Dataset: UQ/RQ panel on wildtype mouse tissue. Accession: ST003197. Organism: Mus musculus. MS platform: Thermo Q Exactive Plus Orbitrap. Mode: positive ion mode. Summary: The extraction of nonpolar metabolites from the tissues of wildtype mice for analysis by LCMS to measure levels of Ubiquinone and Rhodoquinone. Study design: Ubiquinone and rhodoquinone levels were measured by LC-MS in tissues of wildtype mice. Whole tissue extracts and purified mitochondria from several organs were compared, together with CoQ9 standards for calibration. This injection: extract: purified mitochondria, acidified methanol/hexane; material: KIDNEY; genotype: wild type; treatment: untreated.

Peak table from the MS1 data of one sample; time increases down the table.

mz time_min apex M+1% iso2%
817.730 11.33 8.4e4 - -
874.479 11.33 4.7e4 - -
891.586 11.33 3.3e4 - -
862.538 11.34 3.3e4 - -
771.596 11.34 3.7e4 - -
863.570 11.35 5.0e4 - -
861.542 11.35 5.0e4 - -
822.602 11.35 5.1e4 - -
798.534 11.35 4.8e4 - -
706.542 11.36 3.3e4 - -
817.730 11.37 9.0e4 - -
875.501 11.37 3.3e4 - -
935.547 11.37 4.5e4 - -
817.707 11.37 8.1e4 - -
852.557 11.38 4.6e4 - -
822.623 11.38 5.8e4 - -
908.502 11.39 3.7e4 - -
798.537 11.39 4.6e4 - -
862.539 11.39 3.5e4 - -
908.481 11.39 3.3e4 - -
826.569 11.39 4.1e4 - -
852.548 11.39 4.3e4 - -
846.544 11.40 3.2e4 - -
831.571 11.40 5.3e4 - -
871.561 11.40 3.2e4 - -
844.532 11.40 3.2e4 - -
879.586 11.41 4.5e4 - -
706.534 11.41 3.4e4 - -
879.563 11.41 3.4e4 - -
862.529 11.42 3.3e4 - -
773.518 11.42 3.7e4 - -
874.480 11.42 4.4e4 - -
706.544 11.42 3.3e4 - -
822.603 11.44 5.7e4 36 -
805.572 11.44 4.9e4 - -
705.592 11.44 3.7e4 - -
874.474 11.44 4.3e4 - -
831.555 11.44 5.0e4 - -
899.743 11.44 3.3e4 - -
955.514 11.44 3.3e4 - -
844.530 11.45 3.7e4 - -
875.490 11.45 3.3e4 - -
879.562 11.45 4.1e4 - -
606.547 11.46 3.9e4 - -
831.574 11.47 4.1e4 - -
606.555 11.47 3.3e4 - -
890.603 11.47 8.1e4 - -
773.531 11.47 3.4e4 - -
773.512 11.49 3.3e4 - -
